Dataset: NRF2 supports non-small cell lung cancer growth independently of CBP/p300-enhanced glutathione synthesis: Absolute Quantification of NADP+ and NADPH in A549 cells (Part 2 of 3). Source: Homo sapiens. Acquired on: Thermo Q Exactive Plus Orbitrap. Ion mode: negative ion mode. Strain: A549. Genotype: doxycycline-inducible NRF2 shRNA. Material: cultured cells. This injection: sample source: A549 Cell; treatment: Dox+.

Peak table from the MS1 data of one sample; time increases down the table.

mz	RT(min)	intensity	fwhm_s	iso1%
60.017	6.85	1.8e6	1	-
61.989	6.86	9.8e5	6	-
82.954	6.86	1.9e5	22	-
175.043	6.88	1.1e6	3	-
173.958	6.88	1.1e6	7	-
132.982	6.88	4.3e5	5	-
99.007	6.88	2.1e5	14	-
172.952	6.88	7.5e4	5	-
90.972	6.88	7.0e4	228	-
365.054	6.89	2.1e5	395	-
360.977	6.89	1.1e5	299	-
127.002	6.89	1.8e6	6	-
155.947	6.89	1.7e6	14	-
116.929	6.89	1.8e5	62	-
99.926	6.90	6.7e4	33	-
154.956	6.93	8.2e4	6	-
73.030	6.94	3.9e5	6	-
61.021	6.94	7.0e4	9	-
94.981	6.96	1.1e6	9	-
60.017	6.97	1.9e6	4	2
76.970	6.97	3.1e5	8	-
154.942	6.97	1.9e5	15	-
216.989	6.97	1.0e5	25	-
155.947	6.99	1.5e6	3	-
172.951	6.99	8.7e4	19	-
73.030	7.00	3.4e5	2	-
127.002	7.01	1.8e6	5	-
60.017	7.02	1.9e6	3	-
94.981	7.02	1.1e6	4	-
132.982	7.03	4.3e5	11	-
155.947	7.05	1.9e6	2	-
127.002	7.05	1.8e6	2	-
156.944	7.05	1.3e6	24	-
374.993	7.05	1.3e6	384	-
175.043	7.05	1.1e6	2	-
456.996	7.05	3.5e5	379	-
142.017	7.05	2.5e5	5	-
279.461	7.05	7.7e4	14	-
164.012	7.05	6.8e5	5	-
73.030	7.05	4.2e5	3	-
78.959	7.07	1.8e5	9	-
127.002	7.07	1.8e6	4	-
175.043	7.08	1.2e6	4	-
173.958	7.08	1.2e6	10	-
154.942	7.08	1.2e5	9	-
309.472	7.08	7.8e4	12	-
95.981	7.08	7.7e4	259	-
522.987	7.08	7.2e4	12	-
60.017	7.09	1.9e6	1	3
76.970	7.10	3.0e5	3	-
60.017	7.11	1.9e6	3	-
155.947	7.11	1.8e6	4	-
156.944	7.11	1.2e6	7	-
521.984	7.11	5.4e5	13	-
73.030	7.11	3.8e5	2	-
217.014	7.11	2.7e5	40	-
543.966	7.11	8.4e4	14	21
164.012	7.13	1.5e6	5	-
142.017	7.14	6.1e5	5	-
94.981	7.14	1.1e6	5	-
172.952	7.15	7.3e4	5	-
120.022	7.15	8.4e5	6	-
351.013	7.15	1.3e5	12	17
142.017	7.17	8.5e5	2	-
60.017	7.18	1.9e6	4	-
155.947	7.18	1.6e6	7	-
94.981	7.18	1.1e6	2	-
132.982	7.18	4.3e5	5	-
285.041	7.18	3.9e5	11	23
78.959	7.18	1.8e5	26	-
241.051	7.18	1.5e5	12	-
120.524	7.18	1.3e5	12	-
127.002	7.18	1.8e6	10	-
156.944	7.18	1.0e6	2	-
142.017	7.19	8.3e5	2	-
142.519	7.19	1.4e5	11	-
205.013	7.19	1.4e5	11	24
99.007	7.20	2.1e5	4	-
82.954	7.20	1.9e5	3	-
83.025	7.20	1.8e5	2	-
196.053	7.20	1.7e5	12	-
175.002	7.20	1.3e5	11	-
141.012	7.22	2.6e5	6	-
96.970	7.22	1.4e5	37	-
61.021	7.22	7.3e4	2	-
132.982	7.24	4.3e5	3	-
60.017	7.24	1.9e6	1	4
60.017	7.26	1.9e6	1	4
83.025	7.27	2.0e5	5	-
60.017	7.27	1.8e6	1	-
94.981	7.28	1.1e6	12	-
60.017	7.29	1.8e6	2	-
172.951	7.29	8.6e4	10	-
173.958	7.29	1.1e6	15	-
73.030	7.29	4.1e5	10	-
76.970	7.29	3.1e5	5	-
99.007	7.29	2.1e5	3	-
68.996	7.29	1.1e5	23	-
155.947	7.31	1.5e6	2	-
175.043	7.32	1.1e6	13	-
156.944	7.32	1.1e6	6	-
143.022	7.35	2.6e5	1	-
175.043	7.35	1.2e6	4	-
132.982	7.36	4.5e5	9	-
73.030	7.37	4.0e5	5	-
73.030	7.40	4.3e5	5	-
172.951	7.40	8.0e4	8	-
60.017	7.41	1.9e6	2	-
173.958	7.41	1.2e6	2	-
156.944	7.41	1.1e6	2	-
76.970	7.41	3.4e5	4	-
61.021	7.43	7.0e4	5	-
94.981	7.44	1.1e6	4	-
132.982	7.44	4.3e5	2	-
82.954	7.44	2.0e5	3	-
155.947	7.45	1.7e6	6	-
73.030	7.45	4.0e5	2	-
175.043	7.46	1.1e6	3	-
172.966	7.46	8.3e4	52	-
116.929	7.47	1.8e5	30	-
155.947	7.48	1.6e6	3	-
175.043	7.48	1.2e6	2	-
99.007	7.48	2.1e5	2	-
172.951	7.48	7.4e4	5	-
127.002	7.49	1.8e6	13	-
156.944	7.49	1.1e6	8	-
217.014	7.49	2.9e5	77	-
61.989	7.50	1.0e6	8	-
76.970	7.51	3.2e5	5	-
99.007	7.51	1.7e5	1	-
60.017	7.51	1.8e6	1	-
94.981	7.52	1.2e6	5	-
132.982	7.52	4.5e5	9	-
141.013	7.53	2.5e5	4	-
60.017	7.53	1.8e6	1	4
73.030	7.53	4.3e5	3	-
172.952	7.53	8.3e4	5	-
61.018	7.55	1.9e6	2	-
127.002	7.55	1.8e6	3	-
155.947	7.56	1.7e6	5	-
83.025	7.56	2.1e5	28	-
73.030	7.56	3.9e5	1	-
141.012	7.56	3.2e5	10	-
99.007	7.56	2.3e5	4	-
172.951	7.56	9.3e4	9	-
143.021	7.57	3.1e5	46	-
60.017	7.60	1.9e6	3	3
142.020	7.60	1.5e6	8	-
94.981	7.60	1.1e6	5	-
141.012	7.60	3.0e5	8	-
132.982	7.61	4.2e5	3	-
175.043	7.62	1.1e6	2	-
156.944	7.62	1.0e6	3	-
155.947	7.65	1.7e6	9	-
127.002	7.65	1.8e6	6	-
172.951	7.65	8.0e4	6	-
82.954	7.66	1.9e5	7	-
76.970	7.66	3.1e5	2	-
68.996	7.67	1.2e5	15	-
175.043	7.68	1.2e6	4	-
132.982	7.68	4.0e5	3	-
155.002	7.69	3.8e5	3	-
99.007	7.70	2.0e5	2	-
94.981	7.70	1.2e6	5	-
172.952	7.70	9.1e4	3	-
60.017	7.71	1.9e6	1	4
172.951	7.71	9.1e4	9	-
132.982	7.72	4.1e5	4	-
82.954	7.72	1.9e5	3	-
156.944	7.73	1.1e6	8	-
96.970	7.73	1.1e5	160	-
127.002	7.73	1.8e6	7	-
175.043	7.73	1.2e6	5	-
76.970	7.73	3.3e5	3	-
68.996	7.74	1.1e5	18	-
60.017	7.76	1.9e6	1	-
82.954	7.76	2.1e5	6	-
73.030	7.78	3.6e5	2	-
60.017	7.78	1.7e6	1	-
172.951	7.80	8.1e4	6	-
132.982	7.80	4.2e5	2	-
173.958	7.82	1.1e6	67	-
76.970	7.82	2.9e5	3	-
216.989	7.82	1.1e5	70	-
243.034	7.82	7.9e4	8	-
60.017	7.83	1.9e6	2	-
127.002	7.84	1.7e6	2	-
155.947	7.84	1.7e6	7	-
156.944	7.84	1.1e6	4	-
73.030	7.84	4.1e5	4	-
175.043	7.85	1.2e6	4	-
132.982	7.85	4.4e5	7	-
60.017	7.86	1.8e6	1	-
82.954	7.86	2.0e5	5	-
127.002	7.87	1.7e6	3	-
175.043	7.87	1.1e6	3	-
94.981	7.87	1.1e6	7	-
172.951	7.87	8.4e4	9	-
76.970	7.88	3.0e5	3	-
73.030	7.90	3.4e5	2	-
76.970	7.90	2.9e5	1	-
127.002	7.91	1.8e6	5	-
94.981	7.91	1.1e6	2	-
155.947	7.93	1.6e6	10	-
175.043	7.93	1.1e6	2	-
76.970	7.94	2.9e5	2	-
82.954	7.94	1.8e5	2	-
172.951	7.94	8.2e4	10	-
76.970	7.97	3.4e5	5	-
172.966	7.97	7.4e4	4	-
82.954	7.98	1.7e5	3	-
156.944	7.98	1.1e6	8	-
142.020	8.00	1.5e6	3	-
175.043	8.00	1.0e6	1	-
132.982	8.00	4.2e5	3	-
68.996	8.00	1.2e5	2	-
141.012	8.01	2.7e5	12	-
127.002	8.01	1.7e6	3	-
94.981	8.02	1.1e6	8	-
172.951	8.02	8.4e4	10	-
132.982	8.05	4.3e5	1	-
73.030	8.05	4.0e5	3	-
155.947	8.06	1.6e6	3	-
156.944	8.06	1.2e6	8	-
175.043	8.06	1.1e6	2	-
76.970	8.06	3.0e5	4	-
68.996	8.07	1.1e5	12	-
132.982	8.08	4.0e5	2	-
175.043	8.09	1.2e6	12	-
61.989	8.09	9.9e5	23	-
82.954	8.10	1.9e5	3	-
410.084	8.10	9.7e4	39	12
94.981	8.11	1.1e6	4	-
155.947	8.12	1.7e6	12	-
142.020	8.12	1.5e6	4	-
99.926	8.12	7.0e4	83	-
73.030	8.14	3.8e5	2	-
99.007	8.14	2.0e5	2	-
172.951	8.14	8.2e4	19	-
60.017	8.15	1.9e6	4	4
142.020	8.15	1.5e6	5	-
132.982	8.16	4.2e5	3	-
127.002	8.17	1.7e6	5	-
132.982	8.19	4.1e5	1	-
83.025	8.19	2.0e5	12	-
60.017	8.20	1.7e6	1	-
73.030	8.22	3.7e5	3	-
127.002	8.22	1.7e6	2	-
132.982	8.23	4.1e5	2	-
142.021	8.23	1.5e6	2	-
76.970	8.24	2.9e5	5	-
99.007	8.24	2.2e5	6	-
82.954	8.24	1.9e5	15	-
60.017	8.26	1.9e6	1	3
141.012	8.26	2.8e5	12	-
127.002	8.26	1.7e6	6	-
94.981	8.26	1.1e6	9	-
61.989	8.26	9.7e5	2	-
132.982	8.26	4.3e5	3	-
73.030	8.26	3.8e5	2	-
76.970	8.26	3.1e5	2	-
60.017	8.27	1.8e6	2	4
60.017	8.28	1.9e6	3	-
156.944	8.28	1.0e6	9	-
154.956	8.28	6.9e4	5	-
175.043	8.29	1.1e6	3	-
155.947	8.30	1.6e6	2	-
76.970	8.30	3.0e5	2	-
142.020	8.31	1.5e6	5	-
156.944	8.32	1.1e6	4	-
76.970	8.33	2.8e5	1	-
172.951	8.33	7.4e4	6	-
73.030	8.34	3.9e5	1	-
132.982	8.35	4.1e5	4	-
73.030	8.35	4.1e5	3	-
127.002	8.36	1.8e6	3	-
94.981	8.36	1.1e6	7	-
132.982	8.36	4.2e5	3	3
76.970	8.36	3.0e5	5	-
99.007	8.39	1.9e5	5	-
73.030	8.39	4.0e5	4	-
61.021	8.39	6.8e4	6	-
175.043	8.41	1.1e6	3	-
68.996	8.41	1.2e5	24	-
127.002	8.43	1.7e6	6	-
154.942	8.43	1.1e5	10	-
94.981	8.43	1.1e6	5	-
172.951	8.43	7.4e4	10	-
82.954	8.44	1.8e5	4	-
99.007	8.44	2.1e5	5	-
175.043	8.46	1.1e6	4	-
78.959	8.46	1.1e5	183	-
132.982	8.49	4.4e5	5	-
156.944	8.50	1.0e6	8	-
155.947	8.52	1.6e6	16	-
175.043	8.52	1.2e6	3	-
99.007	8.52	2.2e5	5	-
172.951	8.52	8.2e4	14	-
94.981	8.52	1.0e6	6	-
132.982	8.52	4.3e5	6	-
76.970	8.52	3.1e5	9	-
82.954	8.52	1.8e5	2	-
127.002	8.53	1.7e6	9	-
621.003	8.54	8.8e4	154	-
172.952	8.55	7.3e4	2	-
60.017	8.56	1.8e6	4	-
76.970	8.57	2.8e5	2	-
82.954	8.57	1.7e5	4	-
73.030	8.58	3.8e5	2	-
155.947	8.59	1.6e6	1	-
60.017	8.60	1.8e6	1	-
73.030	8.60	4.1e5	3	-
76.970	8.60	3.2e5	4	-
60.017	8.61	1.9e6	2	-
155.947	8.61	1.5e6	2	-
60.017	8.63	1.8e6	3	3
154.941	8.67	1.1e5	11	-
172.951	8.67	8.3e4	11	-
61.018	8.67	1.9e6	1	-
60.017	8.67	1.8e6	2	-
155.947	8.67	1.5e6	6	-
94.981	8.67	1.1e6	5	-
127.002	8.71	1.6e6	3	-
73.030	8.72	4.2e5	7	-
121.030	8.72	1.6e5	89	-
141.012	8.72	2.7e5	7	-
82.954	8.72	1.7e5	4	-
538.999	8.72	1.4e5	294	-
132.982	8.73	4.3e5	4	-
116.929	8.74	2.0e5	50	-
142.021	8.75	1.6e6	5	-
175.043	8.75	1.1e6	6	-
156.944	8.75	1.1e6	9	-
173.958	8.75	1.0e6	15	-
99.007	8.76	1.8e5	3	-
61.021	8.76	7.2e4	10	-
60.017	8.77	1.7e6	1	-
60.017	8.79	1.9e6	2	-
156.944	8.79	9.4e5	2	-
76.970	8.79	3.0e5	2	-
142.021	8.79	1.5e6	2	-
82.954	8.80	1.8e5	5	-
172.951	8.80	8.3e4	20	-
94.981	8.80	1.1e6	6	-
73.030	8.80	4.2e5	4	-
76.970	8.81	2.9e5	4	-
155.947	8.81	1.6e6	7	-
156.944	8.81	1.0e6	3	-
175.043	8.83	1.1e6	5	-
94.981	8.85	1.0e6	2	-
127.002	8.85	1.7e6	2	-
155.947	8.85	1.6e6	2	-
142.021	8.86	1.5e6	4	-
61.989	8.86	9.9e5	7	-
132.982	8.87	4.4e5	7	-
76.970	8.87	3.0e5	3	-
68.996	8.87	1.1e5	19	-
94.981	8.88	1.1e6	3	-
175.043	8.89	1.2e6	7	-
73.030	8.89	3.8e5	5	-
83.025	8.89	2.0e5	3	-
127.002	8.89	1.7e6	4	-
142.021	8.90	1.5e6	4	-
99.007	8.90	1.8e5	3	-
155.002	8.91	3.7e5	9	-
94.981	8.93	1.0e6	3	-
132.982	8.93	4.1e5	3	-
60.017	8.95	1.9e6	1	-
141.012	8.95	2.8e5	19	-
155.947	8.95	1.4e6	1	-
112.986	8.96	1.0e5	31	-
172.952	8.96	8.0e4	4	-
60.017	8.97	1.7e6	1	-
127.002	8.97	1.6e6	2	-
172.951	8.97	8.3e4	9	-
173.958	8.97	1.1e6	11	-
156.944	8.97	1.1e6	14	-
155.947	8.98	1.7e6	3	-
175.043	8.98	1.2e6	4	-
76.970	8.98	3.0e5	4	-
83.025	8.98	2.0e5	3	-
116.929	8.98	1.7e5	2	-
132.982	8.98	4.2e5	4	-
73.030	8.98	4.1e5	7	-
142.021	8.99	1.6e6	9	-
68.996	8.99	1.1e5	7	-
61.989	9.00	1.0e6	6	-
94.981	9.01	1.1e6	5	-
155.002	9.01	3.5e5	2	-
76.970	9.01	2.9e5	2	-
83.025	9.03	2.0e5	5	-
216.989	9.03	1.1e5	183	-
127.002	9.04	1.7e6	2	-
76.970	9.04	3.2e5	1	-
60.017	9.06	1.7e6	1	3
127.002	9.09	1.7e6	3	-
94.981	9.09	1.0e6	2	-
156.944	9.09	1.0e6	1	-
73.030	9.09	4.2e5	6	-
76.970	9.09	3.0e5	4	-
